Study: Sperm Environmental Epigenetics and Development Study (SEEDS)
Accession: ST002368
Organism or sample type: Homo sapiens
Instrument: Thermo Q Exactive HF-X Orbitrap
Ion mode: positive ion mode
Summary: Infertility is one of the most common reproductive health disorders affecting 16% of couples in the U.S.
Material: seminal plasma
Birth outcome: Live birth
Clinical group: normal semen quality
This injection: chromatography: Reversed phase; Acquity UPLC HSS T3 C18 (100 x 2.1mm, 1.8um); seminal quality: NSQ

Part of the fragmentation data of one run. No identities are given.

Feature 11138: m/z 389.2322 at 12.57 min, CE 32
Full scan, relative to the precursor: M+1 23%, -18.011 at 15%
129.0701 37
131.0857 52
143.0855 23
185.1320 34
301.2165 55
325.2165 35
343.2267 100
357.2003 37
371.2230 24
375.1859 29

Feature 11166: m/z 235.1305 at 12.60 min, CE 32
57.0705 14
84.9600 20
98.9755 8
140.8951 10
163.0279 16
188.9707 11
189.0449 17
206.9285 15
207.0552 23
235.1307 100

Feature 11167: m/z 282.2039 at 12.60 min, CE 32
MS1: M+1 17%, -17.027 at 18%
84.9601 4
170.1052 2
250.1782 100
250.2372 3
253.8817 4
282.2062 72

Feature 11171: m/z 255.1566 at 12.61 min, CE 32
84.9599 100
164.9904 24
195.0001 22
208.9780 32
209.1170 41
213.0115 48
222.9946 46
223.1686 29
240.9380 25
241.0047 31

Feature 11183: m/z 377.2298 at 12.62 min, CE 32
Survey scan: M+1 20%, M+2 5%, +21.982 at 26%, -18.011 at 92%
80.9475 2
148.8292 1
349.4107 3
359.2219 4
363.1283 2
377.2328 100

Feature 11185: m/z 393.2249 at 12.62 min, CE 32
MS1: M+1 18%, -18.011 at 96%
81.0696 3
98.9855 2
347.1601 5
349.2377 4
374.7681 3
375.2062 8
379.1918 2
393.2210 100

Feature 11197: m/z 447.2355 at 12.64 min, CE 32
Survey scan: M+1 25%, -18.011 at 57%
50.9705 5
72.0788 6
84.0807 7
341.2094 30
343.2294 13
385.2378 41
401.2208 7
429.2226 100

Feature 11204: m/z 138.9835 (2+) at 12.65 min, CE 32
58.4766 97
221.1259 88
235.4460 100
276.6932 91

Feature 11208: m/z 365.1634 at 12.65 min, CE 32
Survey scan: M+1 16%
218.8702 20
239.0241 21
263.0883 28
275.0959 14
295.0853 36
303.1255 19
313.0945 20
321.1353 43
336.9340 33
351.1464 100

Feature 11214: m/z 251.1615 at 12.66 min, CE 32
81.0695 7
84.9595 9
98.9844 100
161.0115 15
173.0121 24
174.9911 11
188.9704 11
206.9804 16
218.9776 7
236.9919 15

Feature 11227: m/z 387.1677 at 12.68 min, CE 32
170.9925 8
174.9903 16
189.0054 14
239.0565 16
351.1954 10
355.1870 48
369.1987 20
373.1660 16
385.1409 7
387.1620 100

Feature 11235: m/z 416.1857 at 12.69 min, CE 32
119.0728 24
132.0816 23
189.1517 37
218.1192 22
232.1318 48
233.1414 97
244.2065 64
246.1485 71
289.2042 100
370.2811 50

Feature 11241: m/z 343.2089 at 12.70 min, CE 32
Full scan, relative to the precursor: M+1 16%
84.9599 1
311.1139 2
325.2138 1
329.1261 1
343.2094 100

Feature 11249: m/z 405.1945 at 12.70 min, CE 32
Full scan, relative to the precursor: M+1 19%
189.0438 3
223.0656 3
233.0723 5
265.1171 3
355.1613 10
369.2120 4
373.1688 79
387.2244 3
391.1789 100
391.2986 4

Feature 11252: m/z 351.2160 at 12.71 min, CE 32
139.0154 22
202.8733 41
218.8687 53
220.8832 37
272.9828 28
274.9777 46
304.9424 38
322.9573 58
337.1326 37
351.2119 100

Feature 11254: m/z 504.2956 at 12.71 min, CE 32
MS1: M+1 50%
87.8725 76
302.8128 100
440.2768 97

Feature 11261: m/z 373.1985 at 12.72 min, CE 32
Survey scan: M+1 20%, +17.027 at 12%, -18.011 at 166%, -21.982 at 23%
130.0830 1
267.0888 1
334.0380 1
355.1825 5
373.1956 100

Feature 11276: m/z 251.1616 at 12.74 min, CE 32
80.9482 9
84.9597 12
98.9842 100
161.0123 16
173.0123 28
174.9918 10
188.9692 14
206.9789 24
219.0174 14
236.9908 12

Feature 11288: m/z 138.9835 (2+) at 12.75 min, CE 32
53.4318 85
56.9538 100
71.2026 82
91.2825 97
120.8614 81
137.0995 84

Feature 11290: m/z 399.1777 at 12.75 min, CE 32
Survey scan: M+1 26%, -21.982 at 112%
80.9478 5
84.0812 9
105.8711 4
349.2528 5
381.1832 9
399.1776 100

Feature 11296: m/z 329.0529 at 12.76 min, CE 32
55.0546 4
98.9843 100
104.9846 6
116.9844 5
174.9922 18
176.9901 8
213.0067 5
231.0153 12
252.9996 4
294.9597 4

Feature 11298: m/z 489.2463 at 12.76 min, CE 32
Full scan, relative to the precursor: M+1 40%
80.9481 33
199.0209 100
228.1769 24
313.2144 42

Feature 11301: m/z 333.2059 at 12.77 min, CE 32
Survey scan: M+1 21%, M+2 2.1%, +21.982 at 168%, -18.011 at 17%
71.0857 74
99.0805 97
107.0493 56
173.0968 56
221.1529 64
269.1892 67
287.2001 93
297.1856 84
315.1953 91
333.2108 100

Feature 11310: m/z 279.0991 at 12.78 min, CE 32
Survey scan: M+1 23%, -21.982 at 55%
80.9479 10
84.9603 24
149.0237 77
208.8837 14
217.0026 16
232.9277 26
233.0704 15
235.0122 17
247.0139 12
279.0977 100

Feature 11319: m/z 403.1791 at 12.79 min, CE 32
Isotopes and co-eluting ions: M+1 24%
327.1641 31
345.1765 38
371.1444 100
389.1621 94

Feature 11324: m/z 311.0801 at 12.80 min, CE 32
84.9599 66
141.0923 19
143.0023 37
176.9852 21
208.8839 23
218.8697 26
284.8852 18
296.9169 35
297.0628 18
311.0780 100

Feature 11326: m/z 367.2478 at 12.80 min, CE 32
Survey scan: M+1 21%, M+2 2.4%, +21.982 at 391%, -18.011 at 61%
95.0857 84
145.1228 46
187.1125 22
205.1226 47
281.1904 25
299.2004 100
317.2111 51
331.2271 42
349.2391 37
367.2505 61

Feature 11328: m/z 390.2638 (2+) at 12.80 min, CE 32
84.0809 19
97.5499 26
215.1454 27
299.2003 53
349.2511 19
358.1989 45
372.2245 100
376.2042 20
445.3058 99
446.3104 19

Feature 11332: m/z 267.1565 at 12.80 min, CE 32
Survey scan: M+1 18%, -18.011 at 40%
84.9594 6
88.8824 4
106.9645 4
109.1025 5
155.0327 31
267.1531 100

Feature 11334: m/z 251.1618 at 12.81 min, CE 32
98.9844 100
99.0807 11
161.0119 15
173.0118 27
174.9920 8
188.9694 14
206.9786 21
218.9792 11
219.0560 7
236.9930 10

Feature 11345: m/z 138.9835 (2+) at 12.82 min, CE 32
128.5891 95
271.0309 100

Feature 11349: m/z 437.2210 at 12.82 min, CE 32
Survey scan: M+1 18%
183.0334 3
291.0891 4
303.1638 5
355.1577 17
373.1685 29
379.1817 3
387.1838 25
391.1780 9
405.1949 100
423.2050 29

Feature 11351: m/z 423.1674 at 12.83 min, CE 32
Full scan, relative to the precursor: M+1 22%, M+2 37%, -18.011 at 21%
184.0034 25
185.0115 62
203.0212 33
291.0497 78
319.1180 36
337.1310 35
373.1598 26
391.1389 100
405.1792 74
409.1567 28

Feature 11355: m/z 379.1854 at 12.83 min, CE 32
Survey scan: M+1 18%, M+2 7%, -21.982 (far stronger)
77.9682 1
99.0796 1
116.9923 2
171.1148 1
172.0466 2
199.1115 1
279.0967 5
343.1879 2
361.1632 2
379.1827 100

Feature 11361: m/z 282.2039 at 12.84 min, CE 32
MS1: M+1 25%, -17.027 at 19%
155.0848 8
168.0900 16
184.0834 10
194.1040 12
198.0984 16
208.1191 14
212.1145 25
226.1295 13
250.1783 100
264.1816 32

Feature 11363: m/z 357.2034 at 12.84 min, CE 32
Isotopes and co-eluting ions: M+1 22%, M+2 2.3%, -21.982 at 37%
357.2035 100
357.4080 1

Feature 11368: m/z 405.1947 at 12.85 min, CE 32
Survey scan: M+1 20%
56.9649 4
165.0226 7
177.0217 4
247.1088 5
265.1157 5
273.0797 35
291.0901 37
355.1573 7
373.1685 100
391.1791 98

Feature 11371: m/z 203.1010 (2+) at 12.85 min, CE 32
129.0695 15
133.0651 32
147.0801 16
157.1016 25
174.0973 13
178.0831 16
185.0964 100
187.0881 85
187.5896 17
196.0936 73

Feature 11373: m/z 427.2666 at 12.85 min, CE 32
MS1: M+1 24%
291.0567 1
302.8143 1
319.1190 1
337.1351 1
341.1275 1
389.1396 3
391.1416 3
395.1424 2
413.1604 1
427.2687 100

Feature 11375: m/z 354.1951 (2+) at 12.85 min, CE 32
215.1436 14
273.0800 28
281.1910 15
291.0906 37
299.1998 35
317.2107 58
373.1684 100
374.1728 13
391.1789 88
392.1794 14

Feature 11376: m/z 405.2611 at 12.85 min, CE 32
56.9637 4
165.0225 6
177.0220 4
247.1083 4
265.1171 5
273.0797 31
291.0902 30
355.1580 8
373.1685 100
391.1790 86

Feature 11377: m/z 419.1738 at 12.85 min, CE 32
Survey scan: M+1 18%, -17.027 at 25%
273.0789 14
287.0587 6
291.0906 18
334.1196 7
355.1562 11
373.1684 100
387.1455 19
388.1385 5
391.1778 79
405.1928 12

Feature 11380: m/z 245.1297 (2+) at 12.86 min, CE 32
99.0803 88
173.0490 46
183.9120 100
187.0891 85
196.0933 70
217.9544 54
218.8692 47
223.1352 48
231.0356 62
373.1716 61

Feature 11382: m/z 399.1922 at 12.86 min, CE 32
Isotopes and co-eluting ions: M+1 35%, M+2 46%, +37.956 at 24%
279.0981 8
281.0942 7
297.1086 25
353.1726 9
361.1753 15
363.1744 7
379.1855 45
381.1760 35
397.1969 100
399.1881 71

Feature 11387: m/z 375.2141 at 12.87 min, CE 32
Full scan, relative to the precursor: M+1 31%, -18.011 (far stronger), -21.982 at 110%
50.3909 1
93.3080 1
106.5147 1
124.6748 1
357.1987 6
375.2167 100

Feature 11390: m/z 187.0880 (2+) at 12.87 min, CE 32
90.9035 23
109.1013 39
117.0698 26
122.9297 100
131.0857 38
140.9402 84
141.0140 23
145.0649 22
145.1011 30
173.0469 67

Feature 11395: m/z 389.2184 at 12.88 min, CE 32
72.9372 11
182.9751 11
192.9957 17
275.1146 8
281.0848 53
289.0508 38
307.0625 8
357.1992 100
371.1356 14
375.2015 85

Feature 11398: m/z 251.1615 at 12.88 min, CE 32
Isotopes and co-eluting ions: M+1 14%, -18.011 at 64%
98.9843 100
161.0105 29
173.0110 39
174.9922 12
188.9689 17
206.9802 29
218.9794 12
219.0169 12
219.0544 14
236.9925 16

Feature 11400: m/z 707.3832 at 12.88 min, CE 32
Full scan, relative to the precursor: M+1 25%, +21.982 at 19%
72.1051 13
100.0442 16
247.0609 17
291.0881 24
355.1567 23
373.1703 100
391.1762 75

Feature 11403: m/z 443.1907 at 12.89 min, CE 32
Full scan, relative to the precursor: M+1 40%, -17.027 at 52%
80.9474 32
112.1439 25
124.8914 23
303.0626 24
311.0786 24
329.0871 32
369.1996 32
397.1530 100
411.1611 52
425.1710 30

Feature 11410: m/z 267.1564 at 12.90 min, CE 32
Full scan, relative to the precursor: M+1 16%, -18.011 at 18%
56.9276 2
84.9589 4
86.0836 2
134.9058 3
206.9245 3
231.0967 2
235.1656 7
249.1857 3
252.8960 3
267.1540 100

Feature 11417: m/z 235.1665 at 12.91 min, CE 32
57.0704 54
84.9597 59
99.0813 47
179.1086 52
189.0447 98
199.1120 59
202.9827 47
206.9289 63
207.0544 100
217.1209 75

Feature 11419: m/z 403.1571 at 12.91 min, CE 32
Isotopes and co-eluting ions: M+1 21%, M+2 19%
72.9372 10
166.9791 7
178.9788 5
179.0153 5
213.0359 22
243.0469 8
299.1097 6
357.1912 8
371.1302 100
389.1414 35

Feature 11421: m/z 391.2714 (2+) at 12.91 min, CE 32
149.0234 15
185.0111 27
203.0209 22
247.0635 22
265.0838 15
301.1080 14
319.1201 42
355.1576 25
359.1915 16
373.1633 100

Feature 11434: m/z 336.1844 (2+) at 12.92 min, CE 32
109.1015 21
215.1439 18
281.1885 11
299.2003 28
300.2045 9
336.1848 28
355.1578 100
356.1619 14
373.1686 97
374.1722 16

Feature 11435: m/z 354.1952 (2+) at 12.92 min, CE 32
109.1011 15
215.1447 11
247.0626 14
265.0704 13
299.1995 16
317.2108 24
336.1841 28
373.1680 100
374.1725 13
391.1781 15

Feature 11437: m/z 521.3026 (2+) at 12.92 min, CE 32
215.1430 42
247.0627 22
281.1899 23
299.2002 75
317.2100 21
355.1575 54
373.1685 100
391.1794 29
707.3823 98
708.3880 27

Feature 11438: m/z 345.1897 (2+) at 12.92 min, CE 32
109.1013 15
215.1437 13
299.2015 19
317.2115 18
336.1836 15
355.1581 57
356.1635 11
373.1686 100
374.1697 17
391.1784 10

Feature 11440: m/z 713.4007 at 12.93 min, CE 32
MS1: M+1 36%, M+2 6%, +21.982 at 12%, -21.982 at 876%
339.1931 4
361.1749 7
379.1855 100
657.3724 7

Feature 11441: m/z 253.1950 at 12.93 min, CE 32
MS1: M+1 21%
129.0702 3
131.0858 3
141.0704 7
143.0853 3
155.0858 11
169.1012 17
183.1168 26
197.1328 11
211.1482 6
253.1969 100

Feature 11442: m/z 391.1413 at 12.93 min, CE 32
149.0233 16
185.0111 24
203.0215 20
247.0621 19
265.0791 21
301.1089 17
319.1204 41
355.1575 27
359.1946 17
373.1670 100

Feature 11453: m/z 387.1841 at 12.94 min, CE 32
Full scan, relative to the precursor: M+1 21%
165.0226 4
183.0326 5
197.0480 4
247.1044 3
253.1220 6
285.1495 5
351.1967 6
355.1594 64
369.2090 7
373.1683 100

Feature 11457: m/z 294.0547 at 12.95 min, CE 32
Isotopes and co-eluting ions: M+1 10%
55.9345 49
72.9374 23
139.9922 13
165.9722 19
186.0122 16
206.0027 62
234.0364 13
248.9005 17
262.0298 100
280.0411 31

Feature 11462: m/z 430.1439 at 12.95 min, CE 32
118.0782 5
201.1511 100
232.1338 6
246.1492 11
247.1564 53
258.2219 8
260.1647 14
303.2191 15
304.2261 8
384.2884 11

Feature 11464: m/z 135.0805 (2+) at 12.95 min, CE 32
58.9429 20
75.9455 8
84.9598 100
87.1002 28
88.9535 8
91.9403 24
92.9482 12
104.9483 44
106.9639 32
120.9431 8

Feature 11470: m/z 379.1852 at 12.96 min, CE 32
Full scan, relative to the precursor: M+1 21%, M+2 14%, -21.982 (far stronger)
80.9467 1
116.9917 1
172.0459 1
279.0950 2
339.1937 4
361.1740 7
379.1834 100

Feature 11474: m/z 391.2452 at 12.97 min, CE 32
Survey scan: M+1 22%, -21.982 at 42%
84.0809 1
149.0234 4
185.0113 1
301.1087 1
319.1178 2
337.1332 2
359.2126 2
373.1669 3
377.2068 1
391.2461 100

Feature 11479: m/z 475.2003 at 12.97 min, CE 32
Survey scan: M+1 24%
203.0375 6
221.0483 9
291.1302 5
381.1737 8
399.1844 34
417.1945 18
425.1607 5
443.1739 45
461.1844 100
475.2000 6

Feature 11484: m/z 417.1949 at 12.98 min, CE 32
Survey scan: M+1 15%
100.9225 34
203.0387 25
289.1604 27
301.1420 28
357.1945 40
375.2027 100
379.1858 46
381.2006 34
399.1799 71
403.2047 33

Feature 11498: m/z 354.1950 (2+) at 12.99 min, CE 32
167.0857 7
185.0965 16
281.1900 12
299.2005 36
317.2109 49
318.2154 8
373.1684 100
374.1715 15
391.1789 78
392.1820 13

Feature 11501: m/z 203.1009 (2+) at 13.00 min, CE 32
105.0699 24
133.0649 30
143.0855 24
147.0806 42
157.1009 29
161.0963 24
161.1325 19
185.0964 100
187.0879 23
196.0936 17

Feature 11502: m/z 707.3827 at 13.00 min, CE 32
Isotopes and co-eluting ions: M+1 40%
177.0214 3
195.0329 3
247.1043 5
265.1125 7
355.1578 37
373.1683 100
391.1788 69
405.1947 5
689.3737 3
707.3832 44

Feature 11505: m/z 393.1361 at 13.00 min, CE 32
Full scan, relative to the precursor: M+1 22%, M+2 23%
223.0452 17
225.0212 14
227.0404 12
239.0384 13
279.0693 12
303.1054 26
321.1159 77
339.1266 100
375.1162 11
393.1391 68

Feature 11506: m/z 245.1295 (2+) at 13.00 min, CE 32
99.0806 82
173.0490 37
178.0838 17
187.0882 84
196.0934 100
201.0249 17
223.1356 40
231.0344 21
373.1683 63
391.1798 22

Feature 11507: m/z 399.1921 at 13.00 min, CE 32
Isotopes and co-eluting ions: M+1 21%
71.0855 4
261.1861 5
265.0782 5
283.0928 6
327.1090 6
361.1741 10
363.1741 5
379.1859 34
381.1852 21
397.1964 100

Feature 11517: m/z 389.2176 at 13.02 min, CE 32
182.9742 20
192.9947 49
204.9941 12
279.0661 12
281.0835 97
317.1181 11
319.0980 19
357.1944 39
371.1302 53
375.2018 100

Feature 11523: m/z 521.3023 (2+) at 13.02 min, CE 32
185.0964 13
299.1982 46
317.2130 94
355.1546 26
373.1698 77
374.1720 13
391.1795 74
405.1909 18
707.3845 100
708.3962 41

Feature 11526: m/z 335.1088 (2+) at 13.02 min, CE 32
71.0858 11
99.0812 10
167.0852 11
185.0965 26
201.1252 10
203.1447 7
215.1441 9
281.1920 22
299.2009 65
317.2111 100

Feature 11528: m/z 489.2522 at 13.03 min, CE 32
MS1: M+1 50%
259.0640 3
265.1065 4
337.1488 3
355.1601 24
373.1692 100
373.2777 4
391.1790 97
392.1813 3
405.1933 8
431.1306 13

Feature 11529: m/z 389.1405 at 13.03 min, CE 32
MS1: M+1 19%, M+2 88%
182.9745 21
192.9947 41
263.0736 14
279.0681 12
281.0839 97
319.0998 19
357.1949 44
371.1306 51
375.2008 100
389.1374 81

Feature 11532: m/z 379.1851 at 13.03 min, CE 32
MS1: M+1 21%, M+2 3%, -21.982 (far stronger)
77.9685 1
116.9924 1
172.0472 1
279.0962 2
339.1925 1
361.1736 1
379.1848 100

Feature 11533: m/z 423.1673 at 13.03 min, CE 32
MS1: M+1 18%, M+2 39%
185.0112 6
221.0481 6
291.0646 8
301.1105 11
309.0765 9
319.1198 36
337.1311 45
373.1383 16
391.1420 100
409.1509 13

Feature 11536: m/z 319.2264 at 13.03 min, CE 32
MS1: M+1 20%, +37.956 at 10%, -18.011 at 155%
105.0704 9
131.0854 8
133.0658 10
147.0805 9
187.1061 8
191.1436 18
203.1426 14
273.2210 15
283.2031 27
301.2137 100

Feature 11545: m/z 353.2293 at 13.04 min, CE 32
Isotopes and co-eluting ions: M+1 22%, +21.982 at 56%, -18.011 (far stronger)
92.0963 1
125.9650 1
142.9380 1
299.2048 1
317.2084 1
321.1207 1
321.2138 1
335.2443 1
339.1266 2
353.2304 100

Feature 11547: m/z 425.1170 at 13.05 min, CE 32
170.9946 19
185.0120 21
189.0057 38
265.0737 19
293.0655 100
321.1183 20
339.1244 24
389.1385 32
393.1400 68
407.1475 20

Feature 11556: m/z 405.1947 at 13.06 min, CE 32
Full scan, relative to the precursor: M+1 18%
165.0225 4
247.1061 4
265.1172 3
303.1656 4
355.1584 36
373.1680 100
373.2784 4
387.1875 21
391.1766 80
405.1897 67

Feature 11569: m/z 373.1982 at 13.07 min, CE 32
80.9466 3
323.2174 2
355.1710 6
359.2105 5
373.1946 100

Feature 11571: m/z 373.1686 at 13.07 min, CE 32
73.0697 37
136.9860 38
187.2159 39
323.2191 37
355.1546 94
355.2525 61
359.2033 100

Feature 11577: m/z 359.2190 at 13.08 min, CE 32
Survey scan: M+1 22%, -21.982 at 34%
359.0091 1
359.2191 100
359.3825 1

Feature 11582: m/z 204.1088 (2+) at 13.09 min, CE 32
143.9719 14
175.1068 34
175.9624 20
179.0908 19
188.0957 100
188.5988 23
189.9755 19
190.9968 13
197.1010 68
204.1077 13

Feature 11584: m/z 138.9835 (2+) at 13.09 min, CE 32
59.2347 91
104.5103 87
209.7513 100

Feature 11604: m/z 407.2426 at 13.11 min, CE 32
229.1215 4
249.0800 17
255.1378 8
267.0904 23
273.1481 5
353.2109 8
357.1735 24
371.2217 19
375.1848 100
393.1948 37

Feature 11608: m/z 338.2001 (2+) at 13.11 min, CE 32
109.1013 23
131.0862 10
284.2095 12
301.2163 39
302.2191 47
320.2298 37
357.1737 55
375.1843 100
376.1873 16
393.1948 13

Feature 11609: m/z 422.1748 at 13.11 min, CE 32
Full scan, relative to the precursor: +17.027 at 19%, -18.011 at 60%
55.9348 23
282.0578 34
319.0631 29
337.0725 38
372.1460 44
376.1877 47
390.1568 100
404.1662 41
408.1669 32
422.1689 35

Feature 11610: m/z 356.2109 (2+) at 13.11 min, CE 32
109.1017 8
249.0811 7
267.0893 15
301.2152 19
319.2267 49
320.2321 8
338.2000 9
375.1842 100
376.1883 12
393.1945 32

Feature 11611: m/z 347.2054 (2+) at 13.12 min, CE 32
109.1012 12
185.0119 19
203.0210 12
267.0908 8
301.2164 29
319.2269 33
357.1735 37
375.1843 100
376.1867 14
393.1955 24

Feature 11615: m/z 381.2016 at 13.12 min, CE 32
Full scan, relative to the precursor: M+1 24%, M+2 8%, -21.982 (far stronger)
281.1126 1
312.1346 1
341.2088 3
363.1898 7
381.2016 100

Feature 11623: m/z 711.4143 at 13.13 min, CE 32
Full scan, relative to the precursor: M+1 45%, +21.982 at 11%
249.0795 4
267.0898 7
357.1736 38
375.1843 100
389.1988 3
393.1947 61
407.2089 3
411.2054 4
693.4037 4
711.4144 46

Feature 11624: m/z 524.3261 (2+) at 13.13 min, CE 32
267.0898 16
301.2170 86
319.2268 43
357.1756 31
375.1838 100
393.1939 43
524.3194 23
693.3959 16
711.4142 93
712.4163 31

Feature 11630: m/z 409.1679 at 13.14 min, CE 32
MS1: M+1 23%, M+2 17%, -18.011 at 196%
187.0071 8
191.0023 10
359.1790 23
375.1826 9
376.1924 14
377.1953 100
391.1540 21
394.1981 13
395.2025 95
409.1619 27
